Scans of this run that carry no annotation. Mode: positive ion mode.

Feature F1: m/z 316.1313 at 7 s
data <- data.frame(mz = c(105.023, 149.055, 150.060, 214.971, 232.977, 252.979, 256.997, 270.908, 274.913, 310.906),
  intensity = c(12, 100, 13, 3, 3, 4, 6, 3, 3, 3))

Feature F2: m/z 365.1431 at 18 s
data <- data.frame(mz = c(99.982, 142.942, 231.015, 251.092, 284.844, 294.954, 324.876, 328.387, 365.138),
  intensity = c(9, 8, 6, 9, 7, 10, 12, 5, 100))

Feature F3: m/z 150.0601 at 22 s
data <- data.frame(mz = c(80.943, 97.001, 105.030, 122.012, 131.993, 133.013),
  intensity = c(41, 45, 100, 100, 37, 45))

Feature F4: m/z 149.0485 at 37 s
data <- data.frame(mz = c(87.037, 88.009, 105.026, 105.954, 126.980, 126.993, 130.967, 131.998),
  intensity = c(20, 27, 100, 21, 32, 33, 18, 43))

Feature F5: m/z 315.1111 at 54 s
data <- data.frame(mz = c(105.027, 149.056, 150.057, 190.949, 192.997, 213.010, 220.988, 268.931, 275.091, 291.926),
  intensity = c(17, 100, 16, 5, 5, 10, 5, 5, 5, 6))

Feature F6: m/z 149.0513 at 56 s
data <- data.frame(mz = c(105.029, 129.995),
  intensity = c(100, 53))

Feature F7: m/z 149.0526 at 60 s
data <- data.frame(mz = c(105.029, 107.009, 122.022),
  intensity = c(100, 30, 30))

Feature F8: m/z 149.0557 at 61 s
data <- data.frame(mz = c(96.982, 105.028, 116.906, 127.985, 130.005, 149.055),
  intensity = c(7, 24, 6, 5, 7, 100))

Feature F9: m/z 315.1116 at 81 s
data <- data.frame(mz = c(105.024, 149.056, 150.067, 153.091, 213.005, 214.973, 286.914),
  intensity = c(11, 100, 14, 6, 3, 4, 3))

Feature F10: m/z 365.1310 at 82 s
data <- data.frame(mz = c(195.872, 236.931, 243.105, 260.897, 304.913, 330.172, 345.105, 365.134),
  intensity = c(8, 6, 6, 5, 11, 7, 5, 100))

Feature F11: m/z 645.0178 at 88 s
data <- data.frame(mz = c(337.110, 408.811, 473.263, 493.805, 518.733, 540.191, 541.693, 582.010, 642.004, 645.018),
  intensity = c(69, 20, 21, 29, 30, 25, 25, 24, 25, 100))

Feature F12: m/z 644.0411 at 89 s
data <- data.frame(mz = c(313.095, 428.766, 473.727, 476.802, 481.138, 487.795, 519.325, 541.925, 602.013, 641.569),
  intensity = c(46, 67, 50, 57, 46, 46, 70, 48, 80, 100))

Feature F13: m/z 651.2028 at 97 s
data <- data.frame(mz = c(337.104, 337.170, 338.112, 400.944, 452.370, 498.887, 516.901, 549.225, 580.644, 613.856),
  intensity = c(100, 9, 24, 5, 8, 5, 4, 6, 4, 7))

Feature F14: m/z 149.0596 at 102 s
data <- data.frame(mz = c(97.003, 105.027, 136.945),
  intensity = c(36, 100, 40))

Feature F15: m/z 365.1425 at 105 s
data <- data.frame(mz = c(149.017, 262.914, 321.883, 365.137),
  intensity = c(7, 11, 6, 100))

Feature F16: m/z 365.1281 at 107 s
data <- data.frame(mz = c(216.975, 243.094, 244.982, 273.965, 335.148, 340.017),
  intensity = c(70, 100, 60, 55, 45, 40))

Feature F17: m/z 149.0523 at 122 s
data <- data.frame(mz = c(98.999, 104.005, 105.026, 106.035, 130.001, 131.996, 149.055),
  intensity = c(7, 6, 22, 12, 5, 9, 100))

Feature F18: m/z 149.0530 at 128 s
data <- data.frame(mz = c(104.005, 105.026, 130.003, 131.925, 131.998, 132.016, 149.056),
  intensity = c(5, 14, 11, 6, 6, 9, 100))

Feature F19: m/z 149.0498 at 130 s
data <- data.frame(mz = c(98.978),
  intensity = c(100))

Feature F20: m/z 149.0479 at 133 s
data <- data.frame(mz = c(105.025, 132.000),
  intensity = c(100, 64))

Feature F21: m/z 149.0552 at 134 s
data <- data.frame(mz = c(105.025, 130.006, 132.006, 149.055),
  intensity = c(11, 5, 8, 100))

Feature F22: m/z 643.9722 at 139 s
data <- data.frame(mz = c(149.056, 267.963, 316.816, 331.029, 420.928, 532.990, 541.879, 602.019, 640.997, 642.004),
  intensity = c(52, 46, 41, 55, 50, 52, 43, 100, 50, 52))

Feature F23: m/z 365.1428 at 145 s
data <- data.frame(mz = c(208.053, 243.098, 271.030, 280.948, 291.002, 299.917, 327.075, 339.208, 343.966, 365.137),
  intensity = c(6, 6, 5, 9, 7, 6, 9, 6, 5, 100))

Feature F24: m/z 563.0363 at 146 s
data <- data.frame(mz = c(178.027, 271.025, 293.013, 294.021, 311.019, 311.050, 316.053, 350.914, 503.001, 506.939),
  intensity = c(8, 9, 100, 25, 13, 8, 9, 7, 7, 6))

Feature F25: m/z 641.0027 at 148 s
data <- data.frame(mz = c(406.933, 440.894, 447.874, 520.950, 550.740, 556.013, 569.046, 579.237, 593.971, 641.003),
  intensity = c(65, 65, 86, 79, 77, 67, 63, 100, 67, 93))

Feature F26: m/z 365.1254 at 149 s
data <- data.frame(mz = c(93.108, 243.093, 296.858, 323.233, 329.006, 333.251),
  intensity = c(100, 62, 43, 40, 50, 43))

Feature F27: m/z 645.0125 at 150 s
data <- data.frame(mz = c(338.107, 346.958, 400.075, 457.783, 464.042, 484.935, 534.836, 539.993, 585.959, 645.020),
  intensity = c(29, 45, 31, 26, 27, 27, 30, 31, 36, 100))

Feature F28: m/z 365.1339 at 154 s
data <- data.frame(mz = c(176.930, 227.967, 243.006, 259.010, 289.992, 294.872, 301.872, 312.848, 334.086, 365.138),
  intensity = c(6, 10, 11, 7, 7, 6, 10, 6, 8, 100))

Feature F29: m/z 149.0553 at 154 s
data <- data.frame(mz = c(105.025, 131.998, 149.056),
  intensity = c(14, 5, 100))

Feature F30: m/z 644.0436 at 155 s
data <- data.frame(mz = c(236.967, 248.944, 286.999, 406.802, 448.917, 481.322, 491.707, 529.518, 544.907, 602.013),
  intensity = c(63, 66, 58, 51, 44, 47, 46, 49, 100, 47))

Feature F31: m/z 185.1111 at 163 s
data <- data.frame(mz = c(79.050, 84.953, 125.982, 143.990, 144.985, 145.109, 153.013, 162.995, 163.118, 185.111),
  intensity = c(6, 10, 5, 5, 9, 5, 6, 9, 13, 100))

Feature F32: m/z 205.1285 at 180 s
data <- data.frame(mz = c(163.001, 178.121, 179.113, 181.010, 196.131, 199.951, 205.130),
  intensity = c(12, 35, 7, 5, 9, 5, 100))

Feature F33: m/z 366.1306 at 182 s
data <- data.frame(mz = c(148.893, 206.955, 220.990, 234.865, 265.929, 302.942, 305.859, 306.911, 343.039, 347.133),
  intensity = c(41, 100, 46, 39, 44, 51, 41, 66, 68, 63))

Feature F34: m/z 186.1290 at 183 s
data <- data.frame(mz = c(83.014, 95.022, 127.071, 145.100, 162.992, 163.110, 179.978, 181.123, 181.936, 186.128),
  intensity = c(6, 7, 5, 17, 7, 100, 6, 7, 6, 18))

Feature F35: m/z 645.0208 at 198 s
data <- data.frame(mz = c(160.993, 377.414, 385.081, 391.074, 392.817, 399.069, 505.911, 568.521, 573.941, 645.012),
  intensity = c(30, 30, 28, 32, 29, 39, 28, 30, 43, 100))

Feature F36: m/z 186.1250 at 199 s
data <- data.frame(mz = c(75.039, 121.089, 127.087, 144.987, 145.100, 163.110, 164.115, 181.011, 181.125, 186.127),
  intensity = c(7, 8, 21, 15, 33, 100, 15, 8, 43, 21))

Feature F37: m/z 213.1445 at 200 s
data <- data.frame(mz = c(84.952, 125.983, 161.997, 196.989, 198.071, 213.145),
  intensity = c(7, 5, 6, 5, 5, 100))

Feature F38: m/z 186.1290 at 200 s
data <- data.frame(mz = c(89.035, 127.089, 145.100, 153.004, 163.001, 163.111, 164.108, 175.040, 181.119, 186.130),
  intensity = c(12, 26, 38, 8, 10, 100, 8, 8, 22, 22))

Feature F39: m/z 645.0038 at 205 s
data <- data.frame(mz = c(237.015, 332.985, 337.111, 492.972, 536.981, 544.841, 566.468, 579.408, 585.893, 645.011),
  intensity = c(26, 18, 13, 16, 16, 13, 14, 14, 14, 100))

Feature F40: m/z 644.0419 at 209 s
data <- data.frame(mz = c(194.038, 229.036, 326.882, 415.894, 495.787, 506.913, 516.959, 519.914, 571.076, 641.001),
  intensity = c(57, 80, 57, 100, 57, 80, 64, 55, 55, 89))

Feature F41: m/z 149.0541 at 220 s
data <- data.frame(mz = c(149.056),
  intensity = c(100))

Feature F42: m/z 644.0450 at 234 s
data <- data.frame(mz = c(164.920, 176.871, 295.058, 297.862, 302.041, 337.111, 507.023, 584.218, 585.958, 595.944),
  intensity = c(82, 100, 82, 85, 71, 85, 74, 76, 74, 74))

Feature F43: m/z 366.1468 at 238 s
data <- data.frame(mz = c(210.979, 232.886, 244.009, 293.940, 296.926, 343.032),
  intensity = c(68, 43, 100, 78, 76, 54))

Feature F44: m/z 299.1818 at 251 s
data <- data.frame(mz = c(132.963, 177.015, 199.071, 215.026, 218.989, 250.890, 274.922, 280.962, 282.288, 299.182),
  intensity = c(5, 7, 5, 8, 10, 5, 6, 10, 5, 100))

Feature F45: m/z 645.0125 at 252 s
data <- data.frame(mz = c(136.912, 315.025, 323.030, 409.058, 415.869, 496.714, 528.544, 573.067, 602.984, 619.019),
  intensity = c(100, 100, 93, 80, 77, 70, 73, 77, 97, 77))

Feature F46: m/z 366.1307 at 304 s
data <- data.frame(mz = c(123.033, 125.128, 236.010, 307.143, 323.157, 366.134),
  intensity = c(38, 30, 36, 41, 36, 100))

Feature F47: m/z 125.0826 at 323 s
data <- data.frame(mz = c(102.969, 115.960, 116.969),
  intensity = c(60, 100, 38))

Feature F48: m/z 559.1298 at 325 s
data <- data.frame(mz = c(223.061, 297.101, 301.064, 337.122, 371.094, 372.105, 372.856, 373.090, 374.106, 559.131),
  intensity = c(4, 5, 3, 3, 3, 10, 3, 6, 4, 100))

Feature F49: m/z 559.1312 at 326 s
data <- data.frame(mz = c(226.055, 283.028, 287.000, 298.095, 355.065, 357.063, 372.095, 373.100, 374.118, 559.130),
  intensity = c(1, 1, 1, 2, 2, 2, 1, 4, 2, 100))

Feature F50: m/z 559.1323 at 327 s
data <- data.frame(mz = c(208.037, 224.076, 300.058, 321.251, 337.099, 373.095, 374.093, 496.982, 556.363, 559.131),
  intensity = c(5, 4, 5, 4, 5, 5, 4, 4, 4, 100))

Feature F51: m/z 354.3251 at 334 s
data <- data.frame(mz = c(75.019, 80.942, 140.151, 147.083, 295.285, 313.293, 331.300, 332.308, 349.317, 354.321),
  intensity = c(21, 14, 10, 12, 26, 37, 100, 18, 13, 64))

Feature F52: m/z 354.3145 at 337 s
data <- data.frame(mz = c(117.069, 127.085, 131.083, 145.098, 200.007, 313.288, 331.302, 332.307, 349.308, 354.314),
  intensity = c(8, 12, 18, 7, 7, 27, 100, 14, 18, 53))

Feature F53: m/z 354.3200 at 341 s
data <- data.frame(mz = c(76.999, 117.067, 141.163, 147.076, 281.192, 313.293, 331.302, 332.306, 349.307, 354.320),
  intensity = c(10, 17, 11, 18, 11, 46, 100, 42, 18, 77))

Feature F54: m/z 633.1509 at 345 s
data <- data.frame(mz = c(223.066, 300.065, 355.070, 356.073, 357.068, 372.106, 373.099, 374.108, 447.124, 633.152),
  intensity = c(4, 3, 4, 2, 4, 4, 6, 3, 2, 100))

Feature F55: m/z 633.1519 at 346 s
data <- data.frame(mz = c(223.062, 224.062, 301.033, 337.107, 356.079, 359.068, 371.104, 373.100, 603.575, 633.152),
  intensity = c(9, 7, 5, 6, 7, 6, 7, 10, 5, 100))

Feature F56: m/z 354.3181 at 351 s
data <- data.frame(mz = c(76.998, 147.080, 161.104, 313.289, 314.298, 327.068, 331.301, 332.306, 349.314, 354.320),
  intensity = c(8, 29, 8, 18, 9, 8, 100, 44, 13, 51))

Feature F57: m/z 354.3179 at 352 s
data <- data.frame(mz = c(76.993, 99.057, 117.066, 135.078, 295.282, 313.293, 331.302, 332.301, 349.311, 354.317),
  intensity = c(16, 16, 13, 14, 22, 23, 100, 25, 15, 44))

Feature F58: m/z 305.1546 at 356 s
data <- data.frame(mz = c(230.854, 234.889, 234.912, 250.887, 252.885, 252.908, 262.893, 280.904, 282.892, 305.153),
  intensity = c(6, 11, 7, 7, 9, 10, 6, 15, 11, 100))

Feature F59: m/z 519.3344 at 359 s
data <- data.frame(mz = c(291.112, 343.160, 347.179, 348.179, 353.104, 403.241, 404.244, 459.301, 460.309, 481.281),
  intensity = c(44, 8, 100, 28, 8, 51, 12, 64, 28, 34))

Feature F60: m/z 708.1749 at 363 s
data <- data.frame(mz = c(299.056, 343.005, 357.067, 360.032, 365.144, 373.097, 374.099, 476.004, 603.292, 708.168),
  intensity = c(9, 7, 13, 8, 10, 13, 7, 7, 7, 100))

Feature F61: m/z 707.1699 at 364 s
data <- data.frame(mz = c(299.066, 355.067, 356.070, 357.065, 371.105, 373.101, 374.098, 446.122, 447.120, 707.171),
  intensity = c(4, 7, 5, 6, 8, 7, 4, 4, 4, 100))

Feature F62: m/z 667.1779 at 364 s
data <- data.frame(mz = c(225.041, 239.093, 295.102, 300.062, 341.015, 355.069, 359.030, 360.030, 429.090, 430.092),
  intensity = c(23, 39, 18, 19, 37, 74, 63, 26, 100, 47))

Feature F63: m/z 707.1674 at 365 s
data <- data.frame(mz = c(225.066, 297.084, 298.088, 358.069, 371.099, 373.094, 431.085, 446.121, 447.125, 707.170),
  intensity = c(5, 6, 5, 5, 13, 11, 8, 5, 4, 100))

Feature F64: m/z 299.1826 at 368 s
data <- data.frame(mz = c(83.078, 123.073, 162.009, 198.971, 233.904, 235.898, 241.893, 251.166, 281.132, 299.181),
  intensity = c(6, 8, 9, 6, 9, 9, 6, 6, 7, 100))

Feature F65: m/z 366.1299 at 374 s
data <- data.frame(mz = c(120.939, 150.020, 248.121, 253.100, 284.286, 295.207, 297.158, 321.192, 322.126, 337.892),
  intensity = c(70, 67, 85, 74, 85, 93, 67, 78, 100, 78))

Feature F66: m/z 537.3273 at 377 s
data <- data.frame(mz = c(281.297, 282.279, 318.792, 365.168, 366.173, 381.802, 471.796, 477.292, 489.804, 507.824),
  intensity = c(40, 39, 16, 33, 16, 20, 30, 30, 100, 16))

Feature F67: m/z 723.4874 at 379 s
data <- data.frame(mz = c(495.269, 551.328, 552.330, 607.388, 608.396, 663.452, 664.459, 665.470, 685.432, 686.437),
  intensity = c(21, 28, 11, 38, 34, 100, 62, 13, 30, 9))

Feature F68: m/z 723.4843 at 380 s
data <- data.frame(mz = c(495.266, 551.330, 552.334, 607.393, 608.400, 663.453, 664.459, 665.459, 685.440, 686.439),
  intensity = c(22, 36, 14, 52, 15, 100, 50, 15, 28, 10))

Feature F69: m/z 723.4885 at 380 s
data <- data.frame(mz = c(495.265, 551.329, 552.336, 607.390, 608.394, 663.454, 664.455, 665.460, 685.439, 686.442),
  intensity = c(14, 23, 8, 34, 15, 100, 38, 12, 25, 7))

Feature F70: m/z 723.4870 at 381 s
data <- data.frame(mz = c(495.266, 551.326, 552.332, 607.391, 608.392, 663.455, 664.456, 665.454, 685.441, 686.439),
  intensity = c(17, 20, 8, 29, 13, 100, 45, 11, 21, 6))

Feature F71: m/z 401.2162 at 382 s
data <- data.frame(mz = c(163.070, 278.077, 352.678, 353.179, 353.679, 368.003, 378.002, 380.971, 389.700, 399.305),
  intensity = c(11, 12, 100, 19, 42, 13, 26, 10, 11, 24))

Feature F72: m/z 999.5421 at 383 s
data <- data.frame(mz = c(333.172, 337.104, 338.111, 364.761, 531.731, 535.422, 685.430, 685.477, 686.434, 827.797),
  intensity = c(5, 100, 22, 4, 4, 4, 13, 4, 7, 4))

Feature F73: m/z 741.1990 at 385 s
data <- data.frame(mz = c(225.048, 239.092, 299.061, 300.064, 355.069, 359.032, 415.035, 429.089, 503.107, 504.108),
  intensity = c(24, 45, 100, 25, 46, 42, 48, 59, 65, 34))

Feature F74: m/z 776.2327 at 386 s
data <- data.frame(mz = c(223.059, 297.073, 355.070, 356.069, 359.030, 371.100, 372.103, 429.086, 445.121, 503.113),
  intensity = c(19, 20, 78, 31, 22, 100, 21, 24, 30, 29))

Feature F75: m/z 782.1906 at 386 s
data <- data.frame(mz = c(124.082, 299.075, 355.070, 356.051, 371.099, 373.097, 375.110, 447.120, 448.118, 782.192),
  intensity = c(16, 14, 19, 12, 15, 23, 13, 13, 13, 100))

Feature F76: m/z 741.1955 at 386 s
data <- data.frame(mz = c(239.092, 281.051, 299.060, 300.058, 355.069, 359.026, 429.090, 503.105, 504.109, 505.109),
  intensity = c(23, 19, 100, 18, 28, 27, 63, 53, 33, 21))

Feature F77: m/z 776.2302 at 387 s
data <- data.frame(mz = c(298.086, 299.064, 355.067, 356.072, 357.066, 371.099, 372.097, 445.123, 447.121, 503.113),
  intensity = c(19, 32, 77, 50, 23, 100, 50, 45, 21, 31))

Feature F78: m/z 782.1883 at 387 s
data <- data.frame(mz = c(227.040, 299.065, 301.062, 355.069, 371.099, 372.101, 373.108, 374.097, 663.455, 782.187),
  intensity = c(20, 24, 19, 42, 19, 22, 38, 31, 17, 100))

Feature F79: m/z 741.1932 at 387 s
data <- data.frame(mz = c(281.047, 299.061, 301.061, 355.069, 415.037, 429.087, 430.097, 503.108, 504.111, 505.105),
  intensity = c(22, 100, 17, 43, 22, 20, 20, 71, 28, 21))

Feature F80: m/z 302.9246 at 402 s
data <- data.frame(mz = c(149.033, 234.890, 244.890, 250.888, 262.886, 268.902, 280.900, 282.901, 298.914, 301.164),
  intensity = c(14, 50, 25, 21, 26, 18, 100, 15, 16, 20))

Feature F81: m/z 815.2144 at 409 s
data <- data.frame(mz = c(149.044, 239.093, 281.051, 299.058, 300.062, 355.070, 356.068, 357.068, 415.041, 503.110),
  intensity = c(23, 36, 30, 57, 21, 100, 43, 41, 17, 20))

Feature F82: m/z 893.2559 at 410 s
data <- data.frame(mz = c(223.061, 297.081, 299.062, 355.067, 356.071, 371.100, 372.101, 429.088, 445.118, 446.118),
  intensity = c(24, 24, 35, 100, 43, 85, 27, 37, 52, 33))

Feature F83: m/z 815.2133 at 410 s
data <- data.frame(mz = c(225.045, 239.094, 281.052, 299.057, 300.062, 355.069, 356.074, 357.068, 429.088, 503.103),
  intensity = c(20, 44, 14, 26, 15, 100, 30, 14, 13, 15))

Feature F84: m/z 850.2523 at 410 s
data <- data.frame(mz = c(223.061, 281.048, 299.062, 355.069, 359.031, 371.100, 372.098, 445.120, 446.119, 447.117),
  intensity = c(25, 24, 36, 100, 28, 86, 32, 36, 24, 32))

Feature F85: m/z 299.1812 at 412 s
data <- data.frame(mz = c(137.091, 183.021, 211.090, 239.150, 240.101, 247.916, 252.911, 253.890, 263.018, 299.183),
  intensity = c(7, 7, 7, 13, 9, 12, 8, 7, 7, 100))

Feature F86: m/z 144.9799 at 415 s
data <- data.frame(mz = c(118.962, 121.961, 122.954, 131.957, 132.964, 133.953, 135.964, 144.978),
  intensity = c(10, 100, 6, 6, 7, 5, 6, 55))

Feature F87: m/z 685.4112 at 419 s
data <- data.frame(mz = c(345.061, 401.132, 457.169, 507.067, 513.254, 569.321, 570.326, 571.320, 625.381, 626.394),
  intensity = c(11, 13, 17, 10, 14, 72, 28, 13, 100, 49))

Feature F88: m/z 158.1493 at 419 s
data <- data.frame(mz = c(97.062, 102.078, 102.091, 114.970, 115.959, 116.968, 117.954, 133.972, 135.966, 158.150),
  intensity = c(7, 8, 8, 5, 21, 6, 12, 39, 11, 100))

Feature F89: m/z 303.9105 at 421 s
data <- data.frame(mz = c(177.999, 234.893, 235.887, 244.888, 252.905, 262.886, 268.903, 280.901, 282.900, 298.912),
  intensity = c(8, 22, 9, 10, 26, 42, 10, 100, 11, 33))

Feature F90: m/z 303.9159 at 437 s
data <- data.frame(mz = c(234.868, 234.891, 237.894, 250.883, 251.912, 262.892, 264.884, 280.900, 282.894, 298.909),
  intensity = c(47, 81, 44, 50, 45, 85, 68, 100, 80, 50))

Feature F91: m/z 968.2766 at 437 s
data <- data.frame(mz = c(239.092, 299.055, 355.066, 371.098, 372.097, 373.096, 429.090, 430.089, 445.119, 447.120),
  intensity = c(31, 29, 71, 88, 26, 27, 100, 35, 58, 27))

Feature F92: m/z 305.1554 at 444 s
data <- data.frame(mz = c(231.867, 234.893, 252.908, 254.898, 262.890, 280.894, 282.894, 298.904, 299.917, 305.155),
  intensity = c(6, 5, 7, 7, 9, 17, 8, 8, 8, 100))

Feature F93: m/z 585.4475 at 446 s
data <- data.frame(mz = c(81.035, 124.077, 222.015, 227.075, 273.112, 343.183, 388.065, 544.941, 576.193, 585.451),
  intensity = c(10, 9, 9, 8, 8, 8, 10, 8, 10, 100))

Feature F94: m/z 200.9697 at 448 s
data <- data.frame(mz = c(114.957, 133.967, 142.962, 155.971, 156.969, 159.951, 160.952, 177.952, 187.129, 200.970),
  intensity = c(10, 12, 8, 27, 11, 9, 10, 24, 10, 100))

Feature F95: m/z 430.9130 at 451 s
data <- data.frame(mz = c(90.969, 158.959, 226.950, 263.025, 289.902, 294.941, 311.292, 362.923, 401.833, 429.233),
  intensity = c(26, 25, 100, 3, 3, 3, 3, 9, 3, 5))

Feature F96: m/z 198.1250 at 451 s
data <- data.frame(mz = c(91.047, 92.050, 106.056, 135.087, 153.106, 155.150, 171.105, 172.968, 181.101, 198.124),
  intensity = c(100, 5, 10, 5, 4, 5, 6, 4, 7, 63))

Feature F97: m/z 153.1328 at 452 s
data <- data.frame(mz = c(96.930, 126.930, 135.051, 146.933, 153.133),
  intensity = c(4, 5, 8, 6, 100))

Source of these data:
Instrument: maXis
Study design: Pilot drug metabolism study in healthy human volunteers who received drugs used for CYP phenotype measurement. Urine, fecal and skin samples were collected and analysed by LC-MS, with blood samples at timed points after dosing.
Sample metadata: run type: blank
Dataset: DrugMetabolism
